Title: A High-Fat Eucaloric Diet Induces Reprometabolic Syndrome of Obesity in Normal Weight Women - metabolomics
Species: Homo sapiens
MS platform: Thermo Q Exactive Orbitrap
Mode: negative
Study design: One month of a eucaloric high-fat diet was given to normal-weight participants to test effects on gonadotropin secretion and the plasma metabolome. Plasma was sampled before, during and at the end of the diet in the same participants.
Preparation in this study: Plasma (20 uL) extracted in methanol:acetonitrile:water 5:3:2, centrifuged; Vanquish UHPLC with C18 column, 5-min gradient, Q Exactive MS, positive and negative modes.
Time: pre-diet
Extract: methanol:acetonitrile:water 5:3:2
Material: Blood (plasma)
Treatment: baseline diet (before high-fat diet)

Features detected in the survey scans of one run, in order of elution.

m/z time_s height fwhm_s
137.054 64 1.6e4 28
192.928 64 1.3e4 20
195.052 64 1.2e4 16
147.030 64 1.1e4 24
117.931 64 1.1e4 24
200.067 64 1.0e4 17
199.170 64 8.7e3 8
234.920 64 2.1e4 32
169.086 65 1.1e4 6
142.989 66 1.5e4 40
278.930 66 1.3e4 29
127.075 66 1.2e4 35
169.025 66 1.1e4 32
346.011 66 1.1e4 2
187.062 66 1.0e4 25
125.928 66 9.6e3 4
292.946 66 8.9e3 3
65.997 67 3.9e4 40
126.018 67 3.7e4 36
177.077 67 1.3e4 30
151.014 67 1.2e4 4
173.046 67 1.1e4 26
128.045 67 2.8e4 38
185.154 67 1.1e4 5
171.066 67 1.1e4 24
149.936 68 2.2e4 30
345.002 68 2.1e4 3
174.961 68 2.7e4 38
94.003 68 2.4e4 34
112.014 68 2.4e4 36
106.013 68 2.3e4 37
99.027 68 2.2e4 38
114.038 68 2.1e4 32
147.044 68 2.1e4 11
260.060 68 1.5e4 14
177.967 68 1.3e4 40
121.003 68 1.3e4 20
153.041 68 1.3e4 19
159.067 68 1.1e4 29
109.014 68 1.0e4 30
122.966 68 1.0e4 8
221.068 68 9.8e3 17
158.045 68 9.5e3 17
125.023 68 9.2e3 20
85.003 68 3.8e5 40
100.003 68 1.1e5 37
88.003 68 9.5e4 35
90.018 68 8.8e4 34
93.008 68 6.1e4 35
112.003 68 4.7e4 32
97.003 68 4.3e4 38
156.998 68 3.6e4 31
110.974 68 3.3e4 31
139.014 68 2.7e4 36
114.030 68 2.7e4 22
69.016 68 2.5e4 28
142.025 68 2.4e4 43
93.027 68 2.0e4 20
84.021 68 1.6e4 40
200.910 68 1.5e4 3
108.027 68 1.3e4 33
181.072 68 1.1e4 12
143.034 68 8.8e3 6
243.909 69 5.4e4 33
208.934 69 3.0e4 31
112.998 69 2.8e4 31
257.925 69 2.7e4 35
113.071 69 2.1e4 16
274.884 69 1.9e4 37
111.044 69 1.0e4 16
188.939 69 1.0e4 4
211.919 69 9.6e3 5
144.056 69 9.6e3 31
114.933 69 3.6e5 47
154.946 69 2.4e5 39
76.969 69 2.2e5 44
122.035 69 2.2e5 38
173.957 69 2.1e5 38
95.979 69 1.9e5 44
174.954 69 1.6e5 39
218.963 69 1.4e5 42
96.976 69 1.3e5 37
138.030 69 7.1e4 40
115.014 69 6.2e4 38
232.979 69 5.9e4 39
141.985 69 5.6e4 31
144.922 69 5.6e4 32
238.870 69 5.1e4 43
156.000 69 4.8e4 51
158.938 69 3.4e4 34
239.871 69 3.3e4 42
220.960 69 3.2e4 39
160.938 69 3.2e4 32
232.059 69 2.8e4 12
155.946 69 2.7e4 33
159.040 69 2.7e4 23
167.046 69 2.4e4 14
98.955 69 2.3e4 34
180.041 69 2.1e4 18
194.057 69 2.0e4 26
92.964 69 2.0e4 32
204.063 69 1.8e4 11
275.881 69 1.7e4 28
149.035 69 1.7e4 32
193.926 69 1.7e4 32
92.973 69 1.6e4 34
156.943 69 1.6e4 34
219.963 69 1.6e4 33
210.931 69 1.5e4 35
176.046 69 1.5e4 22
189.077 69 1.5e4 23
205.073 69 1.5e4 26
242.942 69 1.4e4 5
92.032 69 1.4e4 20
239.078 69 1.4e4 30
166.025 69 1.2e4 26
158.056 69 1.2e4 16
177.041 69 1.2e4 35
125.054 69 1.2e4 24
293.892 69 1.1e4 19
176.894 69 1.0e4 15
290.894 69 1.0e4 20
337.797 69 1.0e4 5
177.006 69 8.9e3 5
310.903 70 2.3e4 27
131.035 70 1.6e4 11
292.892 70 1.5e4 25
85.998 70 1.3e4 32
207.052 70 1.1e4 16
196.895 70 9.5e3 11
112.022 70 9.1e3 17
112.026 71 1.2e4 14
90.932 71 9.8e3 4
197.067 72 9.0e3 10
100.998 73 1.3e5 2
99.990 73 2.1e4 11
76.003 73 1.7e4 42
172.965 73 9.6e3 4
189.002 75 4.1e4 17
185.118 75 9.5e3 11
276.879 75 9.0e3 11
136.936 75 1.7e4 37
237.007 75 1.1e4 7
131.035 76 1.2e4 3
107.049 76 1.5e4 17
207.077 76 1.2e4 14
171.077 76 8.9e3 7
116.934 77 1.1e4 16
190.928 77 1.1e4 19
147.040 77 8.7e3 7
196.885 77 2.4e4 41
172.949 78 1.1e4 6
118.926 78 1.8e5 8
169.908 78 2.0e4 29
131.035 78 1.3e4 2
125.928 78 9.0e3 10
134.896 79 2.0e4 8
94.983 79 1.8e4 7
160.935 79 1.1e4 11
172.965 79 1.1e4 6
131.034 79 1.1e4 3
207.105 80 9.0e3 6
115.002 81 1.5e4 4
172.965 82 9.7e3 2
86.006 82 9.6e3 17
162.019 82 9.0e3 2
105.029 82 8.7e3 8
194.939 82 1.1e5 26
272.884 82 9.1e4 24
118.941 82 3.4e4 11
254.907 82 2.0e4 16
273.883 82 1.9e4 4
256.846 82 1.7e4 22
83.026 82 1.3e4 13
350.861 82 1.0e4 8
84.989 83 3.6e5 3
195.939 83 1.1e4 9
242.942 83 1.1e4 4
157.920 83 9.9e3 5
254.961 83 5.1e4 12
184.967 83 2.8e4 3
116.961 83 2.1e4 12
234.932 83 2.0e4 3
162.959 84 2.0e5 3
176.983 84 1.6e5 7
100.984 84 1.6e5 4
240.945 84 1.2e5 5
156.954 84 1.1e5 4
188.939 84 9.9e4 2
156.920 84 8.2e4 10
178.902 84 6.0e4 3
138.909 84 5.4e4 5
200.944 84 4.7e4 3
178.962 84 4.2e4 19
198.965 84 4.2e4 4
180.925 84 4.1e4 3
122.966 84 3.8e4 3
166.956 84 3.1e4 3
222.927 84 2.7e4 3
300.912 84 2.4e4 13
164.956 84 2.2e4 5
246.898 84 1.8e4 2
174.920 84 1.8e4 4
272.922 84 1.5e4 2
276.943 84 1.5e4 3
334.897 84 1.4e4 2
136.969 84 1.4e4 23
322.895 84 1.3e4 2
76.957 84 1.3e4 4
182.923 84 1.2e4 2
196.936 84 1.0e4 2
177.982 84 9.0e3 2
184.949 84 2.2e5 3
228.932 84 1.0e5 2
204.970 84 7.1e4 3
150.961 84 6.2e4 3
163.967 84 4.7e4 5
144.974 84 4.6e4 3
262.928 84 3.7e4 3
294.904 84 3.5e4 2
208.921 84 3.3e4 3
270.943 84 3.1e4 2
182.988 84 2.8e4 4
224.942 84 2.5e4 3
244.875 84 2.4e4 3
142.948 84 2.2e4 3
230.947 84 1.9e4 2
118.950 84 1.9e4 4
220.913 84 1.7e4 3
124.982 84 1.7e4 3
115.000 84 1.5e4 6
241.945 84 1.4e4 9
154.011 84 1.1e4 3
185.949 84 1.1e4 2
164.947 84 8.9e3 3
190.954 84 3.1e5 3
256.927 84 9.7e4 3
206.897 84 8.9e4 4
168.972 84 5.5e4 4
296.919 84 3.8e4 3
308.933 84 2.8e4 4
246.890 84 2.4e4 3
186.929 84 1.9e4 3
338.930 84 1.6e4 2
206.949 84 1.6e4 2
233.924 84 1.3e4 30
322.949 84 1.3e4 3
352.897 84 1.2e4 2
400.871 84 1.1e4 2
258.943 85 1.9e5 3
232.965 85 1.2e5 6
230.955 85 1.0e5 4
324.915 85 7.9e4 3
272.958 85 3.7e4 4
330.915 85 2.4e4 5
364.907 85 2.1e4 2
390.882 85 1.3e4 3
102.955 85 1.2e5 5
184.915 85 7.0e4 6
276.909 85 2.3e4 2
320.925 85 1.8e4 2
303.964 85 1.2e4 2
326.930 86 1.8e5 3
300.953 86 1.3e5 5
128.979 86 1.0e5 5
274.886 86 5.2e4 4
392.902 86 5.0e4 3
340.946 86 4.5e4 4
460.890 86 4.2e4 3
104.952 86 4.0e4 6
252.938 86 3.6e4 4
244.971 86 3.6e4 6
398.903 86 2.4e4 3
278.924 86 2.2e4 3
466.890 86 2.1e4 3
344.896 86 1.9e4 2
170.943 86 1.9e4 4
376.921 86 1.8e4 3
166.011 86 1.7e4 7
406.918 86 1.6e4 2
252.903 86 1.4e4 3
474.905 86 1.3e4 3
138.018 86 1.0e4 6
356.941 86 3.7e5 4
422.913 86 3.2e5 4
394.918 86 1.2e5 3
462.905 86 1.1e5 3
528.877 86 5.2e4 3
408.933 86 4.8e4 4
229.019 86 4.6e4 2
157.011 86 3.0e4 19
126.993 86 3.0e4 8
129.975 86 2.9e4 5
140.979 86 1.9e4 6
158.006 86 1.8e4 7
568.870 86 1.8e4 2
542.893 86 1.8e4 2
500.882 86 1.7e4 2
346.912 86 1.5e4 2
320.891 86 1.4e4 2
254.927 86 1.1e4 2
530.893 87 8.2e4 4
596.865 87 4.9e4 3
612.896 87 3.9e4 4
342.873 87 2.7e4 5
141.008 87 2.3e4 8
636.857 87 1.7e4 2
490.900 87 2.8e5 4
598.880 87 7.2e4 4
732.840 87 3.2e4 3
678.868 87 2.6e4 4
476.921 87 5.2e4 4
544.908 87 4.9e4 5
372.915 87 2.8e4 5
574.882 87 1.5e4 2
466.939 88 3.7e5 6
452.923 88 3.2e5 4
370.956 88 2.7e5 5
234.981 88 2.7e5 6
558.888 88 2.3e5 3
368.941 88 2.1e5 5
504.916 88 2.1e5 4
572.903 88 2.0e5 4
424.928 88 1.9e5 4
436.928 88 1.9e5 5
520.910 88 1.8e5 3
626.875 88 1.6e5 3
438.944 88 1.5e5 5
640.891 88 1.3e5 4
588.898 88 1.0e5 3
694.862 88 9.1e4 3
142.995 88 8.9e4 9
506.932 88 5.7e4 3
492.917 88 5.6e4 4
171.002 88 5.4e4 8
399.955 88 5.3e4 5
664.852 88 4.7e4 4
680.884 88 4.5e4 3
506.874 88 4.2e4 5
762.851 88 4.1e4 4
666.867 88 4.0e4 4
314.969 88 3.9e4 8
610.880 88 3.9e4 4
238.932 88 3.7e4 5
199.069 88 3.6e4 13
574.862 88 3.5e4 3
746.856 88 3.4e4 3
304.927 88 3.4e4 6
438.886 88 3.4e4 3
298.943 88 3.4e4 6
531.900 88 3.3e4 2
642.848 88 3.2e4 3
306.919 88 2.9e4 4
524.894 88 2.8e4 3
535.930 88 2.6e4 4
440.902 88 2.6e4 3
656.887 88 2.5e4 3
290.949 88 2.5e4 4
577.876 88 2.4e4 3
116.971 88 2.4e4 17
68.994 88 2.4e4 7
584.884 88 2.3e4 2
246.981 88 2.3e4 12
434.918 88 2.3e4 4
357.944 88 2.2e4 3
814.844 88 2.1e4 3
312.959 88 2.1e4 6
263.972 88 2.0e4 3
236.939 88 2.0e4 4
800.827 88 1.9e4 3
317.988 88 1.8e4 4
182.977 88 1.7e4 4
155.990 88 1.7e4 4
565.895 88 1.7e4 3
366.931 88 1.6e4 5
252.948 88 1.4e4 3
90.008 88 2.2e4 5
141.010 88 5.2e4 3
602.914 89 1.2e5 5
518.931 89 1.1e5 5
708.879 89 9.9e4 4
249.964 89 9.0e4 6
450.944 89 8.5e4 6
452.959 89 8.4e4 5
776.867 89 6.4e4 4
181.976 89 4.5e4 7
670.903 89 4.1e4 4
520.890 89 3.2e4 4
858.869 89 2.9e4 3
844.854 89 2.3e4 3
752.907 89 2.1e4 3
792.838 89 2.1e4 3
380.946 89 1.9e4 6
93.990 89 1.5e4 7
454.918 89 1.1e4 3
166.993 89 2.6e5 15
316.985 89 2.3e5 7
534.926 89 2.1e5 6
384.972 89 1.5e5 6
654.907 89 8.3e4 5
